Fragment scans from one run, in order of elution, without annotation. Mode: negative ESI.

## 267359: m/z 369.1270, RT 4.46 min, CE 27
strong (>30%): 118.9274 120.9247
medium (5-30%): 108.9904 113.0212 116.9844 118.8961 128.0070 128.9558 285.1949 299.9881
weak (<5%): 101.0194 104.9919 119.9282 127.0349 129.0120 156.9888 162.0292 162.9814 166.9894 180.0409 202.9986 246.9499 249.0226 253.9967 280.9944 293.0418 308.9748 329.9884

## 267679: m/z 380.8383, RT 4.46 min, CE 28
strong (>30%): 128.9567
medium (5-30%): 128.0056 129.9593 130.9537 149.0936 184.0105 205.1553 219.0018 253.9702 275.0898 304.9542
weak (<5%): 111.0420 128.9894 137.0588 159.9385 225.9924 248.0941 249.1325 266.9844 269.0164 294.9866 296.9921 297.1444 304.9785 337.3470 340.9515 342.9218 360.9826

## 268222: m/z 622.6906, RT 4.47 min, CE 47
strong (>30%): 118.9277 128.9565
medium (5-30%): 120.9254 130.9568 255.2293
weak (<5%): 121.9228 122.9229 127.9981 129.9623 135.9186 152.9953 165.0515 185.9666 224.0664 225.9819 256.2350 260.9778 285.0347 316.9821 317.0073 329.0423 337.3092 350.9996 365.9951 410.9968 422.9995 426.9758 448.2490

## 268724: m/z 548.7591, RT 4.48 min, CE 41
strong (>30%): 128.9567
weak (<5%): 101.0232 113.0204 119.0309 123.0434 128.0067 129.9600 130.9544 149.0401 167.0262 191.0536 192.0551 221.0411 428.9711 492.3332

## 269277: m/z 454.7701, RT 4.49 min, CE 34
strong (>30%): 118.9271
medium (5-30%): 120.9249 128.9573
weak (<5%): 101.0231 119.9312 120.9860 128.0069 128.0685 135.0036 195.0636 215.9978 216.9834 232.9760 234.0085 236.9952 245.1372 248.0081 268.0322 269.0406 295.0509 306.9946 312.0018 329.9764 337.0089 345.9720 370.9748 385.9903 416.9690

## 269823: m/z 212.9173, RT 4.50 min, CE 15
strong (>30%): 114.9948 119.0100 121.0624 144.0018 169.1193 171.0413
medium (5-30%): 140.9971 148.0240 151.0214 152.9962 188.0290

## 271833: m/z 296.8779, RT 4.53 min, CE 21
strong (>30%): 128.9558 183.0087 188.0110
medium (5-30%): 112.9834 130.9532 138.0232 143.0715 147.0048 181.0609 228.0385 247.9697

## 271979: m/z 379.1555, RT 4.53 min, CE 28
strong (>30%): 128.9568
medium (5-30%): 101.0236 269.0440 270.9996 275.9961 297.1427
weak (<5%): 119.0461 122.9238 128.9962 129.0130 135.0290 181.0140 201.1108 205.1547 250.1063 255.0047 291.0026 340.9966 363.1458

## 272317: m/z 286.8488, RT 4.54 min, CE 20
strong (>30%): 114.0151 118.9274 119.9327 198.9834 220.0115
medium (5-30%): 124.9979 130.9891 135.0072 145.0231 165.0202 179.0098 213.0551 228.9820 269.9853

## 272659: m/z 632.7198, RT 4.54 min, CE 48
strong (>30%): 128.9566
weak (<5%): 106.0320 108.8986 110.8953 129.9555 130.0110 130.9522 142.9927 189.9814 197.1123 206.0148 244.0945 254.9589 254.9979 321.0322 334.1895 358.9870 363.0511 373.0088 408.0656 589.9737

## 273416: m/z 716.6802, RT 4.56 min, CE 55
strong (>30%): 128.9566
medium (5-30%): 130.9544
weak (<5%): 110.8957 129.9610 130.9337 168.0381 281.2454 283.2454 470.9869

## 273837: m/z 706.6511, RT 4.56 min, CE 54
strong (>30%): 118.9276 120.9248 128.9563
medium (5-30%): 130.9559
weak (<5%): 108.9857 110.8960 115.1298 118.9066 119.9284 122.9238 129.9562 164.0338 168.0397 202.8875 236.1864 250.9881 255.2276 264.9911 269.9624 356.9778 360.7115 399.9820 404.9976 423.9445 445.9449 447.9694 571.1537 610.0566

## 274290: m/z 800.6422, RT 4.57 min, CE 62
strong (>30%): 128.9563
medium (5-30%): 130.9556
weak (<5%): 120.9249 129.9589 168.0400 175.0020 212.9159 279.2266 553.9898

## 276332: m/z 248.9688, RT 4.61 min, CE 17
strong (>30%): 248.9677
weak (<5%): 113.0618 131.1446 161.0633 180.9906 233.0026

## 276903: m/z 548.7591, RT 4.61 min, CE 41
strong (>30%): 128.9568
medium (5-30%): 101.0204
weak (<5%): 107.0462 113.0212 119.0443 128.0073 129.9552 130.9509 134.0353 137.0215 150.0562 154.9887 163.0320 177.0168 182.9824 198.0120 208.0730 211.0118 224.0559 234.9950 253.2105 359.1057 391.9326 456.9766 470.9792 474.3585 492.3295 504.9805

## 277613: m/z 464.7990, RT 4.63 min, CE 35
strong (>30%): 128.9570
medium (5-30%): 130.9543 268.0332 269.0366
weak (<5%): 113.0174 125.0928 128.0055 129.9590 130.9333 153.0056 208.9783 211.8167 250.9937 262.0014 263.9826 269.0822 294.9953 306.0258 330.9828 340.0071 353.9651 366.9690 368.9912 375.0832 379.9673 390.0455 431.0917 437.0641

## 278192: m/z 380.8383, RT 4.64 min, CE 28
strong (>30%): 128.9571
medium (5-30%): 239.1607 337.3341 339.1794
weak (<5%): 101.0220 128.0085 129.9590 130.9563 137.9905 149.0918 153.0572 200.0555 213.9846 233.9922 239.2303 240.0550 270.0311 280.9818 281.0177 294.9978 309.0724 314.9831 323.9966 332.9868 344.0059 355.3086 363.9975

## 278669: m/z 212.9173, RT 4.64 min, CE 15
strong (>30%): 108.9895 113.0325 128.9923 164.9953 168.0444 169.0478 174.0035 199.0963

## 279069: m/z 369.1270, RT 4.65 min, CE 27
strong (>30%): 118.9266 120.9174 128.9573
medium (5-30%): 109.9732 119.0138 120.9247 128.0094 130.0900 147.8970 161.0192 203.0083 204.9858 208.9599 210.9814 233.0504 240.9949 263.9775 287.1978 297.1487 300.9905 304.9785 328.9973 332.9746
weak (<5%): 178.9729 226.0606 274.9757 302.9863 323.9694

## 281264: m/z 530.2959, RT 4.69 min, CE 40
strong (>30%): 255.2285
medium (5-30%): 224.0655 256.2318
weak (<5%): 110.8960 120.9251 128.9546 152.9936 168.0402 225.0715 255.1856 257.2349 424.9298

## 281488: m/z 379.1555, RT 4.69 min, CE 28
strong (>30%): 128.9570
medium (5-30%): 112.9841 139.0329 145.0257 149.0891 162.0586 182.9824 237.0166 237.0702 244.0312 245.9881 269.0426 270.0486 271.9921 299.9848 307.0977
weak (<5%): 105.0097 119.0483 128.0094 129.9510 172.0444 198.9986 206.9948 207.9879 228.1073 274.9800 290.9843 297.1530

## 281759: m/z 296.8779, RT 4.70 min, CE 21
strong (>30%): 101.0229 107.0103 109.0195 113.0212 128.9568 129.0873 134.0355 135.0410 136.0179 137.0215 145.0241 161.0414 171.0234 179.0285 184.0152 202.9757 209.9913 228.9859 248.9884 279.0018
medium (5-30%): 147.0386 167.9677 183.0062 253.1233

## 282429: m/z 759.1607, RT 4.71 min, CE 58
strong (>30%): 145.0267 269.0413
medium (5-30%): 117.0319 119.0473 163.0368 270.0442
weak (<5%): 108.8994 110.8958 128.9567 146.0296 159.0425 164.0382 200.9930 268.0319 271.0485 293.0398 306.9951 559.1368

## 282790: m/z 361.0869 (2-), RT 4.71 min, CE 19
strong (>30%): 145.0264 269.0410
medium (5-30%): 110.8961 117.0317 118.0412 118.9151 119.0472 122.0347 146.0318 163.0366 268.0326 270.0435 331.0796 559.1368
weak (<5%): 107.0112 108.8991 118.0210 118.9303 120.0493 120.9213 125.0247 134.0130 146.0098 149.0213 164.0377 237.0210 240.1307 295.0542

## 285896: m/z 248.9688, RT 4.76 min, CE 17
strong (>30%): 248.9683
weak (<5%): 123.0011 229.0439 232.0790

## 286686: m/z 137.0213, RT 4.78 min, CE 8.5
strong (>30%): 137.0212
medium (5-30%): 109.0261

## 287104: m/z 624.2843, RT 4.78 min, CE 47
strong (>30%): 118.9261 120.9245 128.9570 255.2293 256.2300
medium (5-30%): 119.0018 119.0175 120.9043 124.0026 130.9535 204.9899 207.9980 222.9974 224.0598 250.9717 265.0024 298.0738 340.9258 350.0367 353.9775 359.1178 375.0220 375.9902 396.9795 416.9737 457.9801 489.9777 563.9633

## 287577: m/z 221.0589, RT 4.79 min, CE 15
strong (>30%): 162.0281
medium (5-30%): 105.0206 105.0309 111.0430 115.0382 117.0468 123.9025 129.0155 131.0131 131.0316 133.0136 134.0302 149.0213 163.0289 178.0561 179.0254 197.0622
weak (<5%): 113.0191 119.0057 132.0240 148.9915 161.9882 170.9890 174.9935 180.0614 182.9843 194.0589 208.0180

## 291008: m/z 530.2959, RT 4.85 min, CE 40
strong (>30%): 255.2287
medium (5-30%): 110.8948 191.0323 224.0645 256.2322
weak (<5%): 118.9873 121.0242 128.9571 152.9924 168.0423 172.9957 178.0472 178.9875 183.0081 192.0368 225.0696 227.0563 237.1024 253.2067 255.0765 255.1818 257.2058 287.0502 287.9839 294.9561 314.0493 376.0336 480.3044

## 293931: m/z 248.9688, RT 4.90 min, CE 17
strong (>30%): 248.9683
weak (<5%): 121.0241 137.0595 166.9893 188.9925 193.0458 206.1161 228.9897 230.9779 233.0412 235.0372

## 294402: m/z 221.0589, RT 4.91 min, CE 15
strong (>30%): 162.0289
medium (5-30%): 105.0278 111.0423 120.0191 129.0164 131.0312 134.0350 148.0369 154.9918 155.9954 161.0422 163.0320 177.0120 179.0799 189.0373 206.0192 208.0126 221.0619
weak (<5%): 113.0174 114.9878 121.0627 122.0336 143.0049 161.0234 177.0261 177.0910 192.0167 202.9916

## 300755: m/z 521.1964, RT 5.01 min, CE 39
strong (>30%): 101.0219 165.0519 344.1231 346.1367 359.1434 360.1482 361.1603 362.1619
medium (5-30%): 104.9501 109.0248 110.0136 112.9840 118.9263 119.0316 122.0337 160.0125 161.0548 174.9805 179.0689 184.9990 187.0983 205.0782 241.0463 295.0917 311.0895 327.1173 344.1022 409.9671

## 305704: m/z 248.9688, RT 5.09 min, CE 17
strong (>30%): 248.9682
medium (5-30%): 108.0169 161.0589 189.1231
weak (<5%): 119.0062 134.9947 149.0000 167.0582 172.9910 192.0360 202.9833 206.0240 208.0280 223.0135

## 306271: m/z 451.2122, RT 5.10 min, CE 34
strong (>30%): 113.0176 119.0141 183.0965 255.2270
medium (5-30%): 101.0131 108.9887 113.0438 128.9922 149.0560 162.0148 189.9943 191.0674 195.0638 205.1596 219.9873 221.0754 225.1139 233.1089 239.0369 242.9976 253.1365 274.0800 284.1589 319.9820 322.9879 347.0153 409.0509 414.9736

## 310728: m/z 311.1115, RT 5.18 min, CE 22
strong (>30%): 159.0435 177.0538 311.1101
medium (5-30%): 101.0196 111.0234 160.0474 161.0595 178.0574
weak (<5%): 103.0145 105.0317 113.0247 131.0329 140.1009 141.0305 158.0427 162.0635 165.0918 177.0237 179.0272 183.0077 206.0890 216.9914 228.1226 229.0833 251.0653 255.2262 291.9974 293.0911

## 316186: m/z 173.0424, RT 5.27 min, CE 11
strong (>30%): 101.0030 111.0421 119.0133 173.0419
medium (5-30%): 102.9822 104.9947 106.1224 111.0165 112.0463 121.0282 128.0173 129.0507 130.9654 131.0449 132.9914 135.0168 139.0253 140.9990 145.0284 147.0091 155.0297 160.0089 162.0310
weak (<5%): 117.0430 143.0175 154.0078 157.0322 159.1071

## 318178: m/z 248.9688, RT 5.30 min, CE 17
strong (>30%): 248.9689
medium (5-30%): 115.0144 129.0162
weak (<5%): 112.9841 113.0174 116.9915 119.0218 131.0490 142.0038 145.9808 148.0367 148.0494 158.9993 160.0525 163.0361 168.9890 174.0276 174.0549 190.0623 191.0283 205.1354 206.9843 209.0035 231.0303 232.0628

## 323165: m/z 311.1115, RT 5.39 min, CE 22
strong (>30%): 159.0445 177.0546 311.1107
medium (5-30%): 131.0127 133.0487 151.0604 160.0467 161.0603 161.0784 293.0999
weak (<5%): 101.0029 101.0214 111.0236 115.0176 117.0345 141.0282 145.0470 158.0330 175.0074 177.0231 178.0600 252.0704 294.1063 295.1024

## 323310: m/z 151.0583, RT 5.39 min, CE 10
strong (>30%): 101.0210 151.0568
medium (5-30%): 102.0241 104.0350 108.0191 119.0327 132.0318 138.0310

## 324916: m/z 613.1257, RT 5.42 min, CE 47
strong (>30%): 269.0419
medium (5-30%): 270.0448
weak (<5%): 268.0360 271.0455

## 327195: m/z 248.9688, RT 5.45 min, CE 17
strong (>30%): 115.0176 248.9684
medium (5-30%): 123.0028 149.9923 159.0419 177.0539 178.0608
weak (<5%): 112.0275 117.0242 117.0533 142.9993 161.0544 181.0642 186.0098 189.0793 192.0360 200.9868 205.0164 205.0456 208.2378 214.0182 216.9875 230.9978 231.1090

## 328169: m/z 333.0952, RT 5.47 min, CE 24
strong (>30%): 111.0420 159.0419 173.0416 333.0954
medium (5-30%): 101.0023 111.0062 113.0182 127.0343 142.0459 157.0108 158.0441 159.0206 164.9816 171.1321 173.0136 174.0509 177.0523 189.0154 199.0354 208.8927 221.1519 232.9973 248.0735 253.0099 253.1053 263.0284 273.0148 276.9930

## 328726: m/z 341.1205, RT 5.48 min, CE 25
strong (>30%): 101.0210 113.0217 159.0439 163.0371 177.0538 341.1184
medium (5-30%): 116.0678 123.0438 124.0092 135.0414 141.0340 154.0189 164.0377 172.9865 178.0574 179.0657 184.0141 187.0363 189.0570 211.1290 249.0391 251.0765 252.9890 265.1181 271.0161 272.9809 284.9548 326.0413

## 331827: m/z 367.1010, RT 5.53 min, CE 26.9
strong (>30%): 113.0218 115.0185 187.0389
medium (5-30%): 101.0211 127.0198 157.0281 159.0417 169.0036 169.0281 176.0590 177.0538 188.0425 189.0534 205.0464 207.0625 217.0463 277.0695 367.1009
weak (<5%): 114.0185 117.0318 119.0124 141.0372 145.0272 147.0302 175.0396 249.0061 307.0748 325.0704

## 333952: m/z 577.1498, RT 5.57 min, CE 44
strong (>30%): 269.0419
medium (5-30%): 145.0259 270.0447
weak (<5%): 117.0319 123.0446 125.0213 141.0330 156.0402 163.0005 163.9811 195.0198 200.0411 221.0522 225.0564 268.0330 269.0030 271.0465 288.9938 339.9821 505.0094

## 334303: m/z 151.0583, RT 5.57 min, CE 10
strong (>30%): 101.0246 136.0138

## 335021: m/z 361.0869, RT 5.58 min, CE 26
strong (>30%): 111.0416 165.0477 199.0381 201.1108 271.0597 283.0590
medium (5-30%): 142.0197 145.0268 149.0127 154.9924 157.0741 167.1022 182.0515 184.1427 195.0537 202.0394 202.0502 225.0408 259.0563 269.0420 284.9895 295.0399 303.0722 308.1788 315.0027 322.9490 324.9605 361.0907

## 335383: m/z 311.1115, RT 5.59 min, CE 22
strong (>30%): 133.0483 159.0392
medium (5-30%): 102.9539 121.0432 129.0849 130.9811 132.0553 135.0049 141.0876 149.0576 151.0555 153.0888 167.0121 177.0538 183.0105 209.9809 212.0224 216.0275 220.0335 227.1351 241.0001 241.0471 254.9811 265.0364 277.1530 285.0363 294.9919 300.0636

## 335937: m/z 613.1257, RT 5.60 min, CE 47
strong (>30%): 269.0410
medium (5-30%): 270.0398
weak (<5%): 101.0235 114.0562 123.0021 125.8519 127.0932 134.9803 145.0247 148.0113 149.0192 152.1186 170.9865 199.1312 251.0105 255.2314 270.0083 271.0497 271.9972 284.0553 310.0832 360.0339 419.9892 430.0945 431.0844 476.9830 491.9272 600.9583

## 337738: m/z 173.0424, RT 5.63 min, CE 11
strong (>30%): 111.0421 119.0138 145.0314 155.0324 173.0408
medium (5-30%): 102.0033 103.0175 110.0133 129.0318

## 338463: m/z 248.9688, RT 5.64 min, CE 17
strong (>30%): 248.9680
medium (5-30%): 130.0904 175.9345
weak (<5%): 117.0507 135.0020 136.9942 146.0270 163.0342 165.0519 222.0681

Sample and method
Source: Homo sapiens
Mass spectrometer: Agilent 6550 QTOF
Material: follicular fluid
Method: HILIC negative mode
Clinical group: unexplained infertility
Run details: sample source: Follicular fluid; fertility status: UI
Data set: Dysregulated Follicular Fluid Metabolism in Women with Unexplained Infertility
Accession: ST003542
